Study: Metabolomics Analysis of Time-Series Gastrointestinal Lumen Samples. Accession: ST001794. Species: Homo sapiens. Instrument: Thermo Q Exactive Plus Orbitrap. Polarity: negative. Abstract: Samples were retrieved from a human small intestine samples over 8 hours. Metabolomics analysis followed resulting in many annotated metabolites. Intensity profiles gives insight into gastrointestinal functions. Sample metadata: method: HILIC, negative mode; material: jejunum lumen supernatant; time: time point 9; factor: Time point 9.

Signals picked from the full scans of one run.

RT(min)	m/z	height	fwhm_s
2.94	182.044	1.0e5	11
2.94	255.134	1.0e5	7
2.94	312.171	9.6e4	6
2.94	269.066	8.2e4	7
2.94	515.303	7.7e4	7
2.95	133.013	2.4e5	8
2.95	191.080	2.4e5	5
2.95	194.995	2.0e5	6
2.95	140.984	1.6e5	23
2.95	194.016	1.5e5	6
2.95	153.018	1.1e5	9
2.95	237.076	9.7e4	8
2.95	243.050	9.6e4	9
2.95	196.024	8.0e4	9
2.95	239.091	7.9e4	7
2.95	242.175	7.8e4	7
2.95	197.044	7.6e4	9
2.95	187.096	7.5e4	8
2.95	101.932	4.4e5	21
2.95	87.007	2.1e5	10
2.95	236.092	1.5e5	6
2.95	114.932	7.9e4	8
2.95	197.055	7.5e4	3
2.96	192.065	2.5e5	7
2.96	240.134	1.5e5	8
2.96	115.013	1.4e5	8
2.96	204.065	1.1e5	9
2.96	111.007	1.1e5	4
2.96	210.076	1.0e5	6
2.96	293.177	8.8e4	7
2.97	173.961	2.1e5	8
2.97	195.028	8.3e4	10
2.97	254.066	5.3e5	6
2.97	124.039	4.0e5	2
2.97	215.055	2.3e5	7
2.97	263.022	1.9e5	9
2.97	98.938	1.7e5	13
2.97	255.086	1.0e5	13
2.98	133.990	3.8e5	2
2.98	197.008	8.2e4	6
2.98	171.101	8.2e4	7
2.99	119.030	3.9e5	4
2.99	164.985	3.1e5	7
2.99	84.007	2.6e5	11
2.99	276.111	1.3e5	5
2.99	118.034	1.0e5	4
2.99	139.037	8.7e4	3
3.00	225.076	5.2e5	9
3.00	349.118	3.9e5	6
3.00	134.893	2.3e5	5
3.00	241.118	2.2e5	7
3.01	136.862	1.4e5	99
3.02	221.902	1.2e5	88
3.02	80.964	9.3e4	6
3.03	157.049	3.8e5	7
3.03	89.023	3.6e5	1
3.04	169.832	4.1e5	73
3.04	167.835	3.9e5	49
3.04	171.830	2.1e5	73
3.04	113.059	1.3e5	7
3.05	112.984	4.6e5	3
3.05	89.023	4.0e5	1
3.05	92.926	7.6e4	11
3.05	116.919	1.6e5	37
3.08	103.038	2.3e5	3
3.08	187.060	1.7e5	10
3.08	89.023	4.0e5	3
3.10	160.934	2.4e5	50
3.10	135.009	7.6e4	17
3.11	112.984	4.1e5	2
3.11	213.039	9.3e4	6
3.12	181.060	1.9e5	10
3.12	170.044	8.8e4	6
3.12	101.932	2.9e5	3
3.13	169.049	2.0e5	8
3.13	196.060	9.1e4	7
3.14	98.938	1.2e5	3
3.14	251.076	1.1e5	7
3.15	105.016	8.8e4	8
3.15	89.004	8.3e4	31
3.15	103.038	2.4e5	13
3.15	188.091	1.4e5	7
3.16	89.023	3.8e5	2
3.16	144.065	1.4e5	10
3.16	156.029	8.1e4	5
3.18	61.987	4.5e5	4
3.20	227.055	8.8e4	18
3.21	190.053	4.0e5	8
3.21	89.023	4.1e5	5
3.21	132.866	3.1e5	2
3.21	152.115	7.9e4	12
3.22	101.932	2.9e5	6
3.22	109.039	9.8e4	4
3.22	203.091	7.7e4	5
3.23	201.076	8.6e4	7
3.24	98.938	1.1e5	11
3.24	132.866	3.0e5	15
3.24	61.987	4.0e5	3
3.24	482.266	1.3e5	10
3.25	230.996	1.2e5	7
3.26	241.118	9.8e4	8
3.27	183.065	2.3e5	6
3.27	114.070	7.6e4	4
3.28	144.922	6.1e5	2
3.29	89.023	3.8e5	1
3.30	112.984	3.8e5	6
3.31	264.087	1.0e5	20
3.31	89.023	3.3e5	2
3.32	103.038	2.2e5	1
3.32	273.072	1.7e5	9
3.32	227.066	1.4e5	9
3.32	112.984	3.7e5	1
3.33	145.013	4.9e5	1
3.33	263.043	1.3e5	10
3.34	233.066	1.6e5	8
3.35	152.034	2.6e5	4
3.35	112.984	4.1e5	3
3.36	101.932	2.8e5	9
3.36	98.938	1.1e5	3
3.37	103.038	2.2e5	1
3.37	240.138	1.6e5	10
3.37	197.043	7.6e4	9
3.37	116.927	3.3e5	7
3.37	153.040	2.5e5	8
3.39	152.034	3.9e5	2
3.39	101.023	2.5e5	7
3.39	165.040	4.5e5	15
3.39	98.938	1.2e5	2
3.40	112.984	4.0e5	3
3.40	99.044	8.5e4	2
3.40	103.038	2.0e5	2
3.42	103.038	1.9e5	2
3.42	134.893	1.4e5	9
3.43	89.023	4.1e5	5
3.43	99.044	1.3e5	5
3.43	98.938	1.1e5	1
3.43	92.973	7.8e4	8
3.43	143.033	4.1e5	7
3.45	98.938	1.1e5	2
3.45	103.038	1.7e5	2
3.45	188.091	1.2e5	10
3.46	112.984	3.9e5	1
3.46	89.023	3.6e5	1
3.46	129.018	1.8e5	9
3.47	170.044	1.3e5	9
3.47	85.028	8.3e4	8
3.48	103.038	1.8e5	2
3.49	211.060	1.2e5	13
3.50	301.050	1.3e5	7
3.50	310.085	1.4e5	7
3.50	98.938	1.2e5	4
3.52	173.044	2.6e5	6
3.52	324.101	2.1e5	8
3.52	103.038	1.7e5	3
3.54	112.984	4.1e5	4
3.54	89.023	4.0e5	3
3.54	177.039	7.9e4	10
3.54	299.053	4.3e5	7
3.54	277.092	7.9e4	9
3.55	253.001	1.0e5	11
3.55	314.072	9.0e4	9
3.55	96.958	1.2e5	11
3.56	134.893	1.9e5	7
3.56	213.039	9.6e4	7
3.57	101.932	2.9e5	11
3.57	315.065	2.2e5	9
3.57	89.023	3.6e5	4
3.57	218.102	4.9e5	6
3.57	98.938	1.3e5	6
3.57	169.013	9.0e4	6
3.58	61.987	4.3e5	5
3.58	134.893	2.0e5	2
3.58	101.932	3.1e5	12
3.58	132.866	3.1e5	5
3.58	92.926	9.0e4	11
3.59	103.038	1.8e5	2
3.60	287.070	1.7e5	6
3.60	515.303	1.3e5	12
3.60	255.096	8.3e4	6
3.60	236.092	7.6e4	8
3.61	112.984	4.5e5	2
3.62	89.023	3.7e5	3
3.62	116.919	1.3e5	4
3.62	254.095	4.8e5	6
3.63	116.927	4.3e5	17
3.63	243.134	1.8e5	11
3.63	197.067	9.3e4	39
3.64	84.007	1.9e5	34
3.64	116.919	1.5e5	1
3.64	134.893	1.9e5	2
3.64	103.038	1.6e5	3
3.64	92.926	8.1e4	8
3.66	89.023	3.4e5	2
3.67	96.958	1.0e5	9
3.67	183.065	1.7e5	6
3.67	116.919	1.6e5	5
3.67	134.893	1.8e5	8
3.67	103.038	1.5e5	2
3.68	239.055	1.1e5	8
3.70	89.023	3.9e5	3
3.70	133.049	2.4e5	1
3.70	103.038	1.4e5	1
3.72	112.984	4.1e5	3
3.72	197.044	3.2e5	7
3.72	173.044	2.6e5	6
3.72	98.938	1.2e5	2
3.72	103.038	1.3e5	2
3.73	89.023	3.8e5	3
3.73	112.984	3.7e5	2
3.76	115.038	1.0e5	6
3.77	98.938	1.1e5	5
3.78	112.984	3.7e5	2
3.78	137.034	2.4e5	6
3.78	89.023	4.1e5	1
3.79	89.023	3.8e5	1
3.79	112.984	3.7e5	1
3.80	244.082	1.2e5	16
3.81	101.932	2.8e5	4
3.81	217.070	1.2e5	13
3.81	156.065	1.0e5	7
3.82	482.266	1.4e5	10
3.82	448.296	1.3e5	9
3.83	482.293	6.2e5	18
3.83	257.066	5.9e5	9
3.83	89.023	4.2e5	3
3.85	98.938	1.1e5	5
3.85	89.023	3.8e5	2
3.85	101.932	2.8e5	3
3.85	483.296	1.7e5	29
3.85	134.893	1.5e5	3
3.87	112.984	3.7e5	4
3.88	65.013	2.8e5	82
3.90	112.984	3.7e5	2
3.90	101.932	2.7e5	1
3.90	89.023	3.9e5	3
3.92	112.984	3.9e5	2
3.92	98.938	1.2e5	2
3.93	89.023	4.1e5	3
3.94	236.055	3.1e5	10
3.94	269.066	9.7e4	14
3.95	112.984	3.9e5	1
3.95	98.938	1.2e5	21
3.95	116.927	3.6e5	20
3.95	134.893	1.8e5	4
3.95	168.029	1.8e5	8
3.96	116.919	1.7e5	28
3.96	101.932	3.0e5	5
3.96	253.071	1.3e5	14
3.96	198.076	9.5e4	9
3.97	89.023	3.9e5	2
3.99	89.023	4.2e5	2
4.00	61.987	3.7e5	11
4.00	101.932	3.0e5	4
4.01	112.984	4.5e5	4
4.03	89.023	3.7e5	1
4.03	133.013	7.6e4	1
4.04	112.984	4.5e5	2
4.05	134.893	2.0e5	5
4.06	112.984	4.9e5	4
4.06	89.023	4.4e5	3
4.06	101.932	3.0e5	1
4.06	99.007	1.4e5	2
4.07	239.055	1.2e5	11
4.07	220.060	1.5e5	10
4.07	101.932	3.1e5	2
4.08	89.023	3.8e5	2
4.08	133.013	8.2e4	8
4.09	155.033	1.6e5	7
4.09	96.958	1.3e5	5
4.10	118.021	2.9e5	1
4.11	155.864	7.8e4	37
4.11	99.007	2.1e5	6
4.11	297.152	7.8e4	21
4.11	174.976	8.4e4	6
4.12	73.028	3.8e5	6
4.12	153.867	1.2e5	38
4.12	216.943	1.1e5	6
4.12	134.893	2.1e5	4
4.12	274.059	1.9e5	12
4.13	101.932	3.1e5	2
4.13	197.030	1.1e5	10
4.13	85.003	8.2e4	29
4.14	89.023	4.4e5	3
4.15	484.282	1.1e5	13
4.15	121.028	8.1e4	7
4.16	101.932	2.8e5	21
4.16	169.049	2.5e5	7
4.16	89.023	4.0e5	1
4.17	61.987	3.8e5	2
4.17	309.082	1.2e5	10
4.17	303.017	9.8e4	8
4.19	152.034	1.0e5	29
4.20	112.984	4.6e5	3
4.20	116.919	1.6e5	11
4.21	96.959	8.6e4	21
4.22	89.023	4.1e5	1
4.22	61.987	4.1e5	3
4.22	255.113	1.1e5	21
4.23	134.893	1.7e5	4
4.25	89.023	4.7e5	2
4.25	112.984	4.6e5	3
4.25	61.987	4.2e5	1
4.25	116.927	3.5e5	1
4.25	240.033	1.5e5	14
4.26	296.099	1.1e5	9
4.27	121.028	8.7e4	2
4.27	133.013	7.5e4	6
4.28	215.055	7.5e4	12
4.28	71.012	9.8e4	1
4.30	112.984	4.7e5	3
4.30	185.044	9.8e4	9
4.30	132.866	2.8e5	5
4.31	144.922	5.9e5	1
4.32	112.984	4.6e5	1
4.32	131.033	2.8e5	3
4.33	149.044	4.7e5	3
4.33	116.927	3.7e5	6
4.33	187.018	2.0e5	7
4.34	61.987	5.2e5	2
4.34	113.023	3.3e5	7
4.34	85.028	1.1e5	8
4.34	112.984	4.8e5	2
4.34	131.033	3.0e5	4
4.34	71.012	2.9e5	6
4.34	134.893	1.6e5	2
4.34	211.071	1.0e5	5
4.35	175.041	1.3e5	7
4.35	201.076	1.2e5	4
4.35	61.987	5.6e5	9
4.37	121.028	8.6e4	9
4.37	144.922	5.6e5	1
4.37	133.013	7.7e4	2
4.38	116.919	1.3e5	6
4.38	132.866	3.2e5	4
4.38	197.044	2.0e5	8
4.38	142.049	8.3e4	5
4.39	197.030	1.9e5	6
4.39	181.049	8.3e4	15
4.39	112.984	4.6e5	1
4.41	257.818	9.4e4	35
4.41	243.050	9.7e4	4
4.42	243.076	1.7e5	11
4.43	183.999	1.9e5	9
4.43	210.087	1.9e5	6
4.43	255.821	8.7e4	39
4.44	144.922	5.3e5	3
4.44	132.866	3.5e5	4
4.44	140.985	1.8e5	10
4.44	197.807	1.6e5	46
4.44	195.810	1.2e5	43
4.45	224.067	1.9e5	6
4.46	112.984	4.2e5	2
4.47	144.922	5.3e5	5
4.47	294.976	1.0e5	4
4.47	132.866	3.7e5	2
4.47	381.985	2.8e5	5
4.47	134.893	1.8e5	7
4.47	326.102	1.4e5	6
4.47	84.008	9.2e4	4
4.47	199.804	8.7e4	35
4.47	239.059	8.5e4	4
4.47	273.061	8.4e4	8
4.47	180.028	8.0e4	9
4.47	309.045	8.7e4	4
4.48	78.917	1.9e5	1
4.48	80.915	1.9e5	1
4.48	115.019	8.4e4	13
4.48	258.047	2.0e5	4
4.48	116.919	1.0e5	4
4.48	102.054	7.5e4	4
4.48	644.365	9.5e4	4
4.48	196.048	1.8e5	5
4.48	75.007	1.3e5	21
4.49	213.783	1.2e5	2
4.49	178.814	2.5e5	2
4.49	101.932	2.0e5	13
4.49	176.816	1.7e5	2
4.49	180.812	1.2e5	2
4.49	197.055	7.6e4	5
4.50	257.733	1.3e5	2
4.50	259.731	1.2e5	2
4.50	241.757	1.0e5	2
4.51	285.707	1.2e5	5
4.52	287.704	1.1e5	4
4.52	180.826	1.6e5	4
4.52	184.821	1.6e5	4
4.53	345.718	7.5e4	4
4.53	205.900	2.5e5	3
4.53	329.656	1.7e5	5
4.54	182.824	3.1e5	4
4.54	160.841	6.2e5	3
4.54	162.839	3.2e5	3
4.54	158.843	3.2e5	4
4.54	203.902	1.4e5	3
4.54	207.898	1.2e5	3
4.54	391.665	7.6e4	3
4.55	177.868	1.8e5	3
4.55	327.094	9.0e4	5
4.55	175.870	8.7e4	3
4.55	179.866	9.5e4	3
